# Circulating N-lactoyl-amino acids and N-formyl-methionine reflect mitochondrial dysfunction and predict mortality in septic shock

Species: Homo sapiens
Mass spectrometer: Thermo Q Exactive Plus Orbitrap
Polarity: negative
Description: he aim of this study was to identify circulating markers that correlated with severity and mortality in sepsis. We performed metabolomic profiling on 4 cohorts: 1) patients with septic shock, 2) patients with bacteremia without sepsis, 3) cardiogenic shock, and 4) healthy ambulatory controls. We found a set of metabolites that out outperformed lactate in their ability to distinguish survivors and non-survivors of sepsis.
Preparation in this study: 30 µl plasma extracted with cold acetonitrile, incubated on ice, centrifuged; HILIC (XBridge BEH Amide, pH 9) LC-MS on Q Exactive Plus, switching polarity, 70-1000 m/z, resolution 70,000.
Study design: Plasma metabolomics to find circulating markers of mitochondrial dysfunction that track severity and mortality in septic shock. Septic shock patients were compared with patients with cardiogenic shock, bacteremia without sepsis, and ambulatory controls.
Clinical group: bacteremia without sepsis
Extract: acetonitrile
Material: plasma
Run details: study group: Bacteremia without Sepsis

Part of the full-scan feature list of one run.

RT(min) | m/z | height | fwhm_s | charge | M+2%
7.83 | 246.981 | 2.4e5 | 60 | - | -
7.83 | 364.961 | 9.3e4 | 46 | - | -
7.83 | 276.950 | 5.1e4 | 56 | - | -
7.85 | 282.958 | 2.1e5 | 49 | - | -
7.85 | 298.932 | 1.5e5 | 49 | - | -
7.85 | 320.914 | 3.8e4 | 44 | - | -
7.89 | 200.955 | 5.6e4 | 53 | - | -
7.89 | 433.026 | 4.6e4 | 50 | - | -
7.94 | 100.986 | 2.3e5 | 308 | - | -
7.94 | 118.952 | 5.3e4 | 211 | - | -
7.94 | 182.989 | 5.2e4 | 129 | - | -
7.94 | 144.975 | 4.4e4 | 265 | - | -
7.96 | 116.929 | 6.5e5 | 102 | - | -
7.96 | 196.983 | 6.5e4 | 224 | - | -
7.98 | 191.011 | 7.4e4 | 44 | - | -
8.00 | 187.120 | 4.1e4 | 11 | - | -
8.02 | 116.960 | 3.8e4 | 144 | - | -
8.04 | 397.047 | 3.8e4 | 11 | - | -
8.06 | 255.108 | 5.5e5 | 14 | 1 | -
8.06 | 182.032 | 4.1e5 | 274 | - | -
8.06 | 195.086 | 1.9e5 | 15 | 1 | -
8.06 | 277.089 | 1.3e5 | 12 | - | -
8.06 | 213.086 | 1.0e5 | 39 | - | -
8.06 | 375.067 | 9.9e4 | 15 | - | -
8.06 | 139.026 | 5.5e4 | 93 | - | -
8.06 | 359.093 | 5.1e4 | 11 | - | -
8.06 | 123.902 | 5.0e4 | 143 | - | -
8.06 | 391.041 | 4.4e4 | 16 | - | -
8.08 | 293.063 | 2.2e5 | 15 | 1 | -
8.08 | 305.048 | 1.5e5 | 26 | - | -
8.08 | 337.111 | 1.1e5 | 14 | - | -
8.08 | 369.198 | 9.2e4 | 10 | - | -
8.08 | 174.102 | 4.8e4 | 16 | - | -
8.08 | 347.216 | 3.8e4 | 11 | - | -
8.11 | 271.082 | 1.5e5 | 15 | - | -
8.13 | 104.036 | 5.2e4 | 84 | - | -
8.13 | 156.078 | 4.0e4 | 12 | - | -
8.15 | 154.062 | 4.0e5 | 74 | 1 | 4
8.15 | 155.046 | 2.5e5 | 90 | - | -
8.15 | 189.125 | 6.9e4 | 12 | - | -
8.15 | 299.170 | 5.5e4 | 19 | - | -
8.15 | 118.051 | 4.4e4 | 83 | - | -
8.17 | 159.114 | 5.8e5 | 11 | 1 | -
8.17 | 319.063 | 5.5e5 | 15 | 1 | 6
8.17 | 341.192 | 8.7e4 | 10 | - | -
8.17 | 313.089 | 6.4e4 | 12 | - | -
8.17 | 175.072 | 6.3e4 | 100 | - | -
8.17 | 251.041 | 4.3e4 | 31 | - | -
8.17 | 325.162 | 3.9e4 | 17 | - | -
8.19 | 146.095 | 5.4e4 | 11 | - | -
8.19 | 333.079 | 4.4e4 | 9 | - | -
8.21 | 265.057 | 1.5e5 | 19 | - | -
8.21 | 185.091 | 1.2e5 | 17 | - | -
8.21 | 313.186 | 9.4e4 | 14 | - | -
8.21 | 267.094 | 6.0e4 | 17 | - | -
8.21 | 145.092 | 4.6e4 | 14 | - | -
8.21 | 145.103 | 4.0e4 | 11 | - | -
8.21 | 331.100 | 3.8e4 | 12 | - | -
8.23 | 72.993 | 9.4e4 | 495 | - | -
8.23 | 131.035 | 8.9e4 | 385 | - | -
8.23 | 247.166 | 5.6e4 | 9 | - | -
8.23 | 229.081 | 3.8e4 | 15 | - | -
8.25 | 94.981 | 6.4e5 | 100 | - | -
8.25 | 95.980 | 3.9e4 | 104 | - | -
8.27 | 227.101 | 2.2e5 | 28 | - | -
8.27 | 347.060 | 6.4e4 | 19 | - | -
8.27 | 385.017 | 3.9e4 | 19 | - | -
8.50 | 167.021 | 2.8e5 | 100 | 1 | -
8.56 | 286.911 | 6.6e4 | 49 | - | -
8.59 | 173.129 | 5.9e4 | 11 | - | -
8.63 | 191.011 | 9.7e4 | 23 | - | -
8.65 | 191.031 | 4.1e4 | 78 | - | -
8.73 | 119.035 | 6.7e5 | 211 | - | -
8.84 | 78.959 | 5.5e5 | 245 | - | -
8.84 | 75.009 | 2.5e5 | 130 | - | -
8.90 | 91.030 | 2.3e5 | 34 | - | -
8.90 | 191.011 | 1.2e5 | 27 | - | -
8.90 | 114.936 | 5.0e4 | 236 | - | -
8.90 | 191.108 | 4.5e4 | 18 | - | -
8.97 | 116.928 | 7.1e5 | 6 | - | -
8.97 | 112.040 | 6.5e4 | 245 | - | -
8.97 | 543.968 | 5.3e4 | 82 | - | -
8.99 | 248.023 | 4.6e4 | 75 | - | -
9.01 | 688.997 | 7.0e4 | 43 | - | -
9.03 | 343.978 | 1.4e5 | 43 | - | -
9.03 | 191.013 | 1.0e5 | 19 | - | -
9.03 | 508.001 | 9.7e4 | 67 | - | -
9.03 | 293.997 | 4.8e4 | 48 | - | -
9.03 | 561.931 | 4.5e4 | 35 | - | -
9.03 | 590.005 | 4.4e4 | 39 | - | -
9.03 | 427.001 | 4.1e4 | 48 | - | -
9.03 | 103.920 | 3.8e4 | 49 | - | -
9.05 | 190.036 | 4.5e5 | 76 | 1 | -
9.05 | 294.993 | 1.9e5 | 49 | - | -
9.05 | 485.936 | 8.2e4 | 75 | - | -
9.05 | 314.905 | 4.4e4 | 252 | - | -
9.05 | 86.001 | 4.4e4 | 56 | - | -
9.09 | 463.954 | 2.2e5 | 70 | - | -
9.09 | 343.003 | 1.5e5 | 53 | - | -
9.09 | 300.005 | 8.0e4 | 53 | - | -
9.09 | 710.979 | 7.8e4 | 38 | - | -
9.09 | 583.913 | 5.5e4 | 75 | - | -
9.09 | 477.939 | 4.1e4 | 60 | - | -
9.09 | 479.928 | 4.0e4 | 44 | - | -
9.11 | 191.011 | 1.1e5 | 67 | - | -
9.13 | 88.988 | 3.9e5 | 103 | - | -
9.13 | 293.088 | 6.6e4 | 62 | - | -
9.15 | 346.000 | 4.4e5 | 53 | - | -
9.15 | 461.965 | 1.2e5 | 69 | 1 | -
9.15 | 273.891 | 9.1e4 | 71 | - | -
9.15 | 344.023 | 5.6e4 | 57 | - | -
9.15 | 372.970 | 5.0e4 | 44 | - | -
9.18 | 344.013 | 9.5e4 | 42 | - | -
9.20 | 94.981 | 4.7e5 | 14 | - | -
9.20 | 425.998 | 2.6e5 | 70 | - | -
9.20 | 344.017 | 1.4e5 | 63 | - | -
9.22 | 91.030 | 2.1e5 | 22 | - | -
9.22 | 465.990 | 6.9e4 | 65 | - | -
9.26 | 200.986 | 2.0e5 | 140 | - | -
9.28 | 567.939 | 4.8e4 | 70 | - | -
9.58 | 191.012 | 8.7e4 | 37 | - | -
9.60 | 111.009 | 6.9e5 | 54 | - | -
9.75 | 91.030 | 2.1e5 | 21 | - | -
9.82 | 116.929 | 8.6e5 | 41 | - | -
9.92 | 198.984 | 4.3e4 | 234 | - | -
10.01 | 91.030 | 2.0e5 | 19 | - | -
10.01 | 191.011 | 6.3e4 | 34 | - | -
10.03 | 122.025 | 6.3e4 | 22 | - | -
10.38 | 116.929 | 9.5e5 | 30 | - | -
10.44 | 360.935 | 4.2e4 | 201 | - | -
10.49 | 345.015 | 4.9e4 | 182 | - | -
10.51 | 191.011 | 4.1e4 | 37 | - | -
10.57 | 278.932 | 6.0e4 | 203 | - | -
10.66 | 116.929 | 9.2e5 | 13 | - | -
10.66 | 247.990 | 4.2e4 | 135 | - | -
10.73 | 116.929 | 8.9e5 | 7 | - | -
10.73 | 260.976 | 2.4e5 | 340 | - | -
10.75 | 91.030 | 1.8e5 | 41 | - | -
10.94 | 122.025 | 6.0e4 | 55 | - | -
11.01 | 178.973 | 6.0e5 | 341 | - | -
11.23 | 78.959 | 5.0e5 | 31 | - | -
11.25 | 223.020 | 1.7e5 | 387 | 1 | -
11.27 | 173.957 | 4.3e5 | 210 | - | -
11.29 | 380.935 | 6.2e4 | 164 | - | -
11.29 | 191.011 | 5.2e4 | 35 | - | -
11.31 | 194.946 | 1.1e5 | 320 | - | -
11.34 | 364.961 | 8.1e4 | 203 | - | -
11.34 | 122.025 | 5.9e4 | 17 | - | -
11.36 | 256.950 | 6.1e4 | 282 | - | -
11.36 | 198.918 | 4.1e4 | 201 | - | -
11.49 | 246.950 | 7.3e4 | 218 | - | -
11.49 | 191.011 | 5.4e4 | 22 | - | -
11.66 | 305.023 | 8.3e4 | 298 | - | -
11.73 | 91.030 | 1.5e5 | 33 | - | -
11.73 | 176.936 | 5.5e4 | 307 | - | -
11.73 | 77.016 | 4.0e4 | 430 | - | -
11.75 | 78.959 | 4.6e5 | 22 | - | -
11.75 | 103.040 | 4.3e5 | 468 | - | -
11.75 | 254.913 | 3.9e4 | 194 | - | -
11.77 | 216.928 | 1.4e5 | 307 | - | -
11.77 | 234.914 | 1.2e5 | 131 | - | -
11.81 | 92.035 | 7.9e5 | 362 | - | -
11.81 | 174.947 | 5.6e5 | 300 | - | -
11.81 | 252.924 | 2.0e5 | 131 | - | -
11.81 | 191.012 | 5.3e4 | 34 | - | -
11.84 | 122.025 | 6.3e4 | 20 | - | -
11.92 | 312.891 | 5.5e4 | 120 | - | -
12.10 | 78.959 | 4.2e5 | 99 | - | -
12.12 | 191.012 | 5.3e4 | 30 | - | -
12.14 | 91.030 | 1.3e5 | 17 | - | -
12.25 | 91.030 | 1.2e5 | 5 | - | -
12.43 | 91.030 | 1.3e5 | 9 | - | -
12.54 | 191.011 | 5.3e4 | 46 | - | -
12.60 | 191.011 | 4.3e4 | 41 | - | -
12.62 | 330.902 | 5.4e4 | 119 | - | -
12.64 | 91.030 | 1.2e5 | 20 | - | -
12.75 | 191.013 | 4.1e4 | 14 | - | -
12.82 | 91.030 | 1.1e5 | 9 | - | -
12.86 | 173.957 | 4.5e5 | 8 | - | -
12.97 | 173.957 | 4.8e5 | 12 | - | -
13.06 | 91.030 | 1.1e5 | 9 | - | -
13.15 | 172.950 | 3.9e4 | 29 | - | -
13.33 | 91.030 | 1.1e5 | 20 | - | -
13.48 | 273.891 | 7.0e4 | 114 | - | -
13.57 | 91.030 | 1.2e5 | 13 | - | -
13.96 | 236.971 | 6.4e4 | 96 | - | -
13.98 | 234.976 | 2.1e5 | 140 | - | -
14.01 | 135.030 | 6.6e4 | 70 | - | -
14.03 | 91.030 | 1.2e5 | 25 | - | -
14.05 | 173.957 | 6.9e5 | 61 | - | -
14.09 | 293.176 | 4.1e5 | 9 | 1 | -
14.11 | 370.869 | 9.6e4 | 110 | - | -
14.11 | 467.141 | 7.1e4 | 10 | 1 | -
14.14 | 344.006 | 8.9e4 | 254 | - | -
14.14 | 364.889 | 5.5e4 | 111 | - | -
14.14 | 141.020 | 4.3e4 | 4 | - | -
14.20 | 265.148 | 1.9e5 | 5 | - | -
14.20 | 227.202 | 1.3e5 | 5 | - | -
14.20 | 297.153 | 8.7e4 | 4 | - | -
14.22 | 91.030 | 4.4e5 | 9 | - | -
